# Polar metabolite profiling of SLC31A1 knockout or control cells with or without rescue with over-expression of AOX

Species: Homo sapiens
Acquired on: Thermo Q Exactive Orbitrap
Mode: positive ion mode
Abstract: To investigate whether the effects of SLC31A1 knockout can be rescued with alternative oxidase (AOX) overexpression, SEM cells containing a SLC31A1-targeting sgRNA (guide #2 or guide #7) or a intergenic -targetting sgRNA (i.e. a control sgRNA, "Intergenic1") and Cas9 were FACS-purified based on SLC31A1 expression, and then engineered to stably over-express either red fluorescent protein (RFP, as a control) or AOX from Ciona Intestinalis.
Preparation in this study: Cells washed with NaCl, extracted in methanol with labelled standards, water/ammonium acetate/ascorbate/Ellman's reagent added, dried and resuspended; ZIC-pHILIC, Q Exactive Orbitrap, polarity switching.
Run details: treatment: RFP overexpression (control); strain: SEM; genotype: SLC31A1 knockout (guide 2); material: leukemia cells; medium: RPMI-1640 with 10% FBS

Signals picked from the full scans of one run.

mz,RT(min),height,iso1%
149.064,9.39,8.0e6,2
102.055,9.39,6.0e6,4
185.092,9.39,1.2e6,-
74.096,9.39,8.4e5,-
459.071,9.39,8.3e5,19
131.034,9.39,5.5e5,-
584.144,9.41,1.6e6,27
216.063,9.44,1.4e6,-
419.081,9.46,1.8e6,16
125.000,9.46,1.1e6,-
437.091,9.46,8.4e5,15
84.044,9.48,3.3e6,-
454.118,9.48,8.2e5,20
339.107,9.48,6.5e5,19
156.042,9.48,4.9e5,-
367.138,9.51,1.7e7,11
184.142,9.51,9.3e5,-
86.096,9.51,4.7e5,-
125.000,9.53,2.7e6,-
98.984,9.53,8.9e5,-
184.073,9.56,3.9e8,5
262.050,9.56,5.4e6,4
206.055,9.56,1.8e6,-
185.071,9.56,1.2e6,-
398.080,9.56,6.5e5,-
688.129,9.58,3.4e6,29
399.142,9.58,2.8e6,19
159.076,9.58,9.0e5,-
176.103,9.58,8.7e5,-
139.055,9.58,4.6e5,-
505.069,9.61,2.9e7,20
508.072,9.61,3.2e6,17
184.084,9.61,1.1e6,-
184.008,9.61,9.6e5,-
527.051,9.63,6.3e5,17
477.080,9.66,2.6e6,21
321.092,9.68,2.8e6,11
102.055,9.68,1.5e6,-
116.071,9.68,1.1e6,-
98.984,9.68,8.4e5,-
258.109,9.68,7.8e5,-
247.092,9.68,7.1e5,-
173.021,9.73,2.7e6,-
136.061,9.73,5.9e5,-
131.118,9.76,1.3e6,10
303.081,9.76,1.3e6,13
139.123,9.76,5.2e5,-
250.092,9.78,4.0e6,8
320.060,9.78,1.0e6,13
294.082,9.78,5.9e5,-
120.065,9.81,9.6e5,-
611.097,9.81,6.9e5,18
230.066,9.83,6.9e6,10
147.076,9.83,1.7e6,-
184.067,9.83,7.3e5,-
428.035,9.86,2.7e7,11
136.062,9.86,1.8e6,6
855.057,9.86,1.0e6,31
491.032,9.86,6.6e5,26
166.071,9.88,6.5e7,6
320.108,9.88,1.7e6,12
450.018,9.88,9.2e5,-
325.042,9.88,6.5e5,12
245.113,9.88,6.3e5,-
296.063,9.91,1.4e6,9
348.069,9.91,4.4e5,-
608.088,9.93,1.9e6,20
204.086,9.96,5.3e5,12
293.097,10.01,4.3e6,11
360.112,10.03,9.2e5,14
291.082,10.08,8.8e5,11
337.087,10.11,1.9e6,13
349.053,10.18,4.8e5,10
74.096,10.36,7.5e5,-
324.058,10.36,5.7e5,9
335.073,10.38,6.2e5,9
263.124,10.38,4.7e5,10
364.098,10.54,9.2e5,11
393.102,10.59,9.1e5,15
342.102,10.59,8.8e5,12
340.086,10.61,1.7e6,13
249.060,10.61,5.5e5,9
226.056,10.66,9.5e5,-
231.011,10.66,8.0e5,7
210.061,10.74,2.8e6,6
365.081,10.76,9.4e6,13
584.087,10.76,9.1e5,16
382.077,10.79,5.3e5,13
405.008,10.84,3.2e6,10
422.035,10.84,2.8e6,10
177.051,10.86,1.3e6,-
177.051,10.91,2.0e6,5
134.045,10.91,1.4e6,4
291.130,10.91,1.1e6,11
364.064,10.94,2.0e6,-
199.033,10.94,4.8e5,-
470.113,11.02,5.4e5,18
362.118,11.04,1.8e6,13
360.113,11.07,1.2e6,12
365.068,11.07,8.8e5,-
307.065,11.07,6.2e5,12
305.097,11.09,1.1e6,12
277.102,11.12,4.5e5,12
404.024,11.20,1.8e6,9
347.071,11.37,2.5e6,12
364.098,11.37,2.0e6,12
184.108,11.40,7.3e6,8
164.067,11.42,1.1e6,4
123.040,11.42,7.4e5,12
195.025,11.42,6.2e5,-
307.077,11.48,6.9e5,12
366.065,11.48,4.8e5,13
322.076,11.58,7.8e5,13
201.040,11.68,6.5e5,9
364.098,11.76,2.2e6,14
164.103,11.76,1.4e6,5
444.030,11.81,3.6e6,11
307.076,11.83,4.8e5,13
361.039,11.94,8.1e5,-
378.065,11.96,5.1e5,14
480.097,12.14,4.9e5,20
306.092,12.19,1.3e6,11
328.074,12.19,5.2e5,9
402.086,12.22,5.4e5,15
133.097,12.50,4.9e5,6
366.065,12.70,8.4e5,14
371.021,12.70,4.6e5,15
101.071,12.75,1.9e6,-
230.113,12.81,4.4e5,10
101.071,12.86,3.5e6,-
101.071,12.93,5.6e6,-
101.071,13.09,7.7e6,5
322.076,13.35,6.4e6,12
344.057,13.35,4.5e6,12
367.133,13.35,7.8e5,15
360.032,13.35,6.8e5,-
665.126,13.35,6.2e5,22
304.065,13.35,5.7e5,12
203.103,13.37,6.2e5,-
100.087,13.48,3.3e6,5
130.050,13.58,6.1e5,-
130.086,13.58,5.7e5,7
155.127,13.61,1.9e6,-
137.103,13.63,9.1e5,-
100.087,13.76,2.0e6,-
100.087,13.84,1.8e6,-
197.101,14.10,4.8e5,7
175.119,14.12,4.1e7,7
185.127,14.15,1.1e7,-
176.116,14.15,5.7e5,6
158.092,14.15,4.6e5,8
184.124,14.17,5.6e5,-
100.087,14.25,1.1e6,-
101.071,14.30,3.2e6,-
171.149,14.30,8.0e5,-
74.096,14.53,5.3e5,-
164.103,15.52,7.0e5,-
128.954,15.54,6.5e5,-
146.165,15.54,4.8e5,-
164.103,15.75,7.4e5,-
146.165,15.75,4.5e5,-
164.103,16.11,7.7e5,-
176.103,16.11,5.8e5,-
176.103,16.37,1.2e6,6
164.103,16.42,9.8e5,-
164.103,16.63,1.4e6,-
146.165,16.74,7.3e5,-
164.103,16.76,1.7e6,6
128.953,16.81,5.3e5,-
164.103,16.87,1.7e6,-
128.953,16.94,6.5e5,-
165.087,17.33,7.1e6,6
168.946,17.51,4.7e5,-
146.165,17.77,1.4e6,9
128.992,17.77,8.0e5,-
632.843,17.84,4.4e6,-
380.899,17.84,4.1e6,-
548.866,17.84,4.1e6,-
610.860,17.84,1.6e6,10
128.960,17.84,1.2e6,-
778.823,17.84,1.2e6,15
862.804,17.84,6.0e5,-
946.785,17.84,5.5e5,-
319.902,17.84,4.8e5,-
717.827,17.84,4.6e5,45
296.917,17.86,8.4e6,5
800.806,17.86,2.4e6,14
169.980,17.86,6.7e5,-
106.972,17.86,4.6e5,-
738.808,17.89,2.6e6,14
358.891,17.89,1.7e6,-
354.894,17.89,1.4e6,-
769.804,17.89,8.6e5,-
758.812,17.89,7.3e5,-
791.787,17.89,6.7e5,-
623.824,17.89,5.5e5,-
718.797,17.89,5.3e5,-
84.963,17.89,4.6e5,-
104.008,17.89,4.5e5,-
128.953,17.91,3.3e8,1
